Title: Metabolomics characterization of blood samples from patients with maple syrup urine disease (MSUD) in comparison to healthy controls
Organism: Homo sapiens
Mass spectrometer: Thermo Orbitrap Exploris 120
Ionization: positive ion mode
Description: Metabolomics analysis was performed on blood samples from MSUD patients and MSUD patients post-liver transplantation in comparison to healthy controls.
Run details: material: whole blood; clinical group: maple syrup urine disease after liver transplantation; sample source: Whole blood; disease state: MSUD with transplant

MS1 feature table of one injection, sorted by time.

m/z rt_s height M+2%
746.5711 217 4.1e5 -
636.4240 217 4.0e5 -
842.5551 217 4.0e5 -
564.3663 217 4.0e5 -
92.2842 217 3.9e5 -
468.3450 217 3.8e5 -
861.6698 217 3.8e5 -
666.4350 217 3.8e5 -
876.5966 217 3.8e5 -
862.5439 217 3.8e5 -
468.3086 217 3.6e5 -
757.6223 217 3.5e5 -
888.5602 217 3.4e5 -
825.6485 217 3.3e5 -
706.5388 217 3.2e5 -
533.3257 217 3.2e5 -
754.5379 217 3.2e5 -
842.5913 217 2.8e5 -
84.5100 217 2.8e5 -
766.5729 217 2.7e5 -
836.5058 217 2.7e5 -
452.3136 217 2.7e5 -
624.3878 217 2.6e5 -
184.0734 217 2.6e5 -
508.3401 217 2.5e5 -
746.6067 217 2.4e5 -
711.5417 217 2.3e5 -
809.6530 217 2.3e5 -
530.3583 217 2.3e5 -
552.3056 217 2.2e5 -
762.5287 217 2.0e5 -
892.5910 217 1.9e5 -
552.3662 217 1.9e5 -
87.1767 217 1.8e5 -
796.5832 217 1.8e5 -
700.4539 217 1.8e5 -
520.3400 217 1.3e6 -
544.3380 217 9.6e5 -
810.5264 217 6.7e5 -
624.3510 217 6.4e5 -
84.0809 217 6.2e5 -
852.5357 217 5.4e5 -
594.3771 217 5.2e5 -
478.2929 217 5.0e5 -
343.2857 217 4.3e5 -
586.3094 217 3.4e5 -
652.3828 217 3.4e5 -
860.5286 217 2.7e5 -
532.3384 217 2.6e5 -
122.0813 217 2.3e5 -
214.2278 217 2.2e5 -
342.2779 217 1.9e5 -
778.5364 217 1.7e5 -
823.5651 217 1.6e5 -
100.1123 218 1.3e6 -
382.2717 218 1.2e6 -
548.3175 218 1.0e6 -
562.3327 218 1.0e6 -
380.2560 218 8.0e5 -
534.2957 218 4.3e5 -
117.1388 218 1.3e6 -
200.9724 218 3.5e5 -
561.3252 218 2.3e5 -
275.1229 218 2.5e5 -
276.1231 218 2.4e5 -
99.0118 218 1.8e5 -
205.0171 218 8.7e5 -
94.5469 218 7.6e5 -
99.0136 218 7.5e5 -
114.5585 218 7.3e5 -
308.0911 218 7.3e5 -
118.5278 218 6.0e5 -
145.9544 218 5.1e5 -
659.9027 218 4.8e5 -
952.8553 218 4.8e5 -
83.0376 218 4.6e5 -
110.5189 218 4.1e5 -
432.7482 218 3.9e5 -
296.1463 218 3.3e5 -
297.1465 218 3.3e5 -
406.7481 218 3.1e5 -
904.6965 218 2.9e5 -
288.1602 218 2.9e5 -
128.0194 218 2.8e5 -
330.9157 218 2.7e5 -
68.9935 218 2.7e5 -
281.6626 218 2.6e5 -
317.6598 218 2.5e5 -
332.9163 218 2.3e5 -
169.0457 218 2.2e5 -
132.0321 218 1.7e5 -
140.9958 219 1.7e6 -
112.5183 219 1.6e6 -
94.5456 219 1.4e6 -
132.0353 219 1.1e6 -
143.9589 219 1.1e6 -
226.0121 219 8.6e5 -
779.3373 219 8.6e5 -
100.0142 219 8.2e5 -
101.5090 219 7.7e5 -
857.2704 219 7.6e5 -
123.0405 219 7.5e5 -
159.9692 219 7.3e5 -
167.9864 219 7.1e5 -
188.9785 219 7.0e5 -
97.5146 219 6.7e5 -
142.9912 219 6.5e5 -
117.9597 219 6.5e5 -
110.5206 219 6.4e5 -
83.5359 219 6.0e5 -
161.9696 219 5.4e5 -
119.5280 219 5.4e5 -
271.9165 219 5.2e5 -
113.5185 219 5.0e5 -
952.9676 219 4.4e5 -
90.0084 219 4.4e5 -
88.5092 219 4.3e5 -
398.7616 219 4.3e5 -
780.0657 219 4.3e5 -
78.9990 219 4.3e5 -
77.9988 219 4.2e5 -
112.5168 219 4.1e5 -
284.9108 219 3.9e5 -
91.0087 219 3.9e5 -
282.9104 219 3.9e5 -
840.0771 219 3.9e5 -
180.9898 219 3.9e5 -
181.0144 219 3.7e5 -
143.9809 219 3.7e5 -
163.9905 219 3.7e5 -
273.9169 219 3.6e5 -
101.0119 219 3.6e5 -
289.8891 219 3.5e5 -
267.6468 219 3.5e5 -
857.0700 219 3.4e5 -
152.9950 219 2.9e5 -
228.0076 219 2.8e5 -
267.1367 219 2.8e5 -
101.0104 219 2.6e5 -
423.7430 219 2.6e5 -
121.0234 219 2.5e5 -
185.9832 219 2.5e5 -
410.7616 219 2.4e5 -
83.0388 219 2.3e5 -
291.8897 219 2.3e5 -
431.7482 219 2.3e5 -
69.9936 219 2.3e5 -
74.5306 219 2.2e5 -
184.4854 219 2.1e5 -
312.9431 219 2.1e5 -
163.9650 219 2.1e5 -
312.1337 219 2.1e5 -
187.9812 219 2.0e5 -
303.1475 219 2.0e5 -
138.9954 219 2.0e5 -
314.9434 219 2.0e5 -
120.5257 219 1.9e5 -
123.0458 219 1.8e5 -
171.0056 219 1.5e5 -
115.9643 219 1.7e6 -
143.9969 219 1.6e6 -
130.5218 219 1.6e6 -
119.0138 219 1.5e6 -
184.0015 219 1.3e6 -
91.0277 219 1.1e6 -
779.7014 219 1.0e6 -
110.5418 219 1.0e6 -
158.9861 219 9.5e5 -
120.0257 219 7.8e5 -
130.5334 219 7.4e5 -
108.5178 219 6.8e5 -
123.0490 219 6.8e5 -
102.5327 219 6.2e5 -
423.7618 219 5.5e5 -
139.0180 219 5.5e5 -
133.5301 219 5.5e5 -
131.9744 219 5.3e5 -
952.2989 219 4.8e5 -
82.0223 219 4.6e5 -
185.9969 219 4.3e5 -
133.0330 219 4.1e5 -
659.8249 219 4.0e5 -
178.9907 219 4.0e5 -
904.8509 219 3.3e5 -
133.9747 219 2.9e5 -
92.5035 219 2.9e5 -
131.0549 219 2.8e5 -
255.9442 219 2.8e5 -
211.0105 219 2.7e5 -
561.3072 219 2.6e5 -
208.0393 219 2.5e5 -
133.0316 219 2.1e5 -
174.9568 219 2.0e5 -
103.0505 219 1.5e5 -
857.5711 219 1.1e6 -
181.9882 219 9.5e5 -
70.0126 219 9.4e5 -
905.0056 219 5.2e5 -
112.9670 219 4.8e5 -
904.7734 219 4.0e5 -
